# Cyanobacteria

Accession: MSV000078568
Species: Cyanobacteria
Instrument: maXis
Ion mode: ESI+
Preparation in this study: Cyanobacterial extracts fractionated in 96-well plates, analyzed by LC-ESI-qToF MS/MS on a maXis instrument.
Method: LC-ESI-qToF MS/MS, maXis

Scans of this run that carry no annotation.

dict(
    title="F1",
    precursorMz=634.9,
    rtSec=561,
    mz=[159.0, 227.0, 228.0, 229.0, 362.9, 430.9, 431.9, 498.9, 566.9, 632.4],
    intensity=[25, 100, 13, 12, 79, 69, 11, 23, 9, 7]
)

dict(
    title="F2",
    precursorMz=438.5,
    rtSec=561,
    mz=[214.3, 254.3, 265.1, 301.2, 372.2, 399.0, 419.3, 436.2, 438.5, 438.7],
    intensity=[8, 6, 7, 4, 6, 7, 7, 8, 100, 7]
)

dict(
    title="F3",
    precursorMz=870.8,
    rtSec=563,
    mz=[227.0, 362.9, 430.9, 432.9, 498.9, 533.3, 593.3, 594.3, 634.9, 838.8],
    intensity=[100, 26, 24, 15, 29, 26, 46, 22, 15, 15]
)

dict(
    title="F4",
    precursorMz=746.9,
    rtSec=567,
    mz=[201.0, 227.0, 232.9, 677.5, 709.4, 710.4, 710.5, 711.4, 744.8, 746.9],
    intensity=[8, 18, 10, 9, 100, 31, 10, 21, 13, 19]
)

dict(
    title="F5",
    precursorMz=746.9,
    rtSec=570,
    mz=[162.9, 227.0, 412.8, 430.9, 709.4, 709.5, 710.4, 711.4, 746.8, 747.1],
    intensity=[10, 30, 9, 9, 100, 10, 17, 25, 21, 9]
)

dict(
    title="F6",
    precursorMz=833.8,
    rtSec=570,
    mz=[159.0, 227.0, 362.9, 430.9, 498.9, 566.9, 580.5, 634.9, 702.9, 770.9],
    intensity=[32, 100, 52, 52, 16, 35, 10, 14, 67, 15]
)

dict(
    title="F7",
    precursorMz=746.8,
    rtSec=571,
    mz=[159.0, 226.9, 362.9, 489.4, 498.9, 709.4, 710.4, 711.4, 744.8, 746.8],
    intensity=[14, 28, 12, 10, 12, 100, 37, 14, 11, 45]
)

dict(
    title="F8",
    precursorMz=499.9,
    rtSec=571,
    mz=[159.0, 184.9, 226.9, 228.0, 229.0, 362.9, 388.9, 430.9, 496.6, 500.3],
    intensity=[25, 6, 100, 10, 5, 20, 5, 10, 7, 5]
)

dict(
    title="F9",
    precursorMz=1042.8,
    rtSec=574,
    mz=[159.0, 227.0, 294.9, 362.9, 430.9, 431.9, 634.9, 770.9, 838.8, 906.8],
    intensity=[19, 100, 15, 67, 50, 13, 16, 36, 14, 14]
)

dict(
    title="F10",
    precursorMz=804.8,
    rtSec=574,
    mz=[146.1, 159.0, 227.0, 228.0, 362.9, 430.9, 498.9, 634.9, 801.7, 802.7],
    intensity=[46, 28, 100, 17, 53, 28, 19, 17, 14, 13]
)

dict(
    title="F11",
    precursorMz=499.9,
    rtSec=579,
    mz=[159.0, 227.0, 294.9, 362.9, 496.6],
    intensity=[17, 100, 8, 13, 6]
)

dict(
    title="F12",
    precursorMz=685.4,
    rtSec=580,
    mz=[201.0, 227.0, 295.0, 362.9, 415.3, 420.9, 536.8, 685.3, 685.4, 685.7],
    intensity=[4, 9, 4, 5, 4, 4, 4, 4, 100, 4]
)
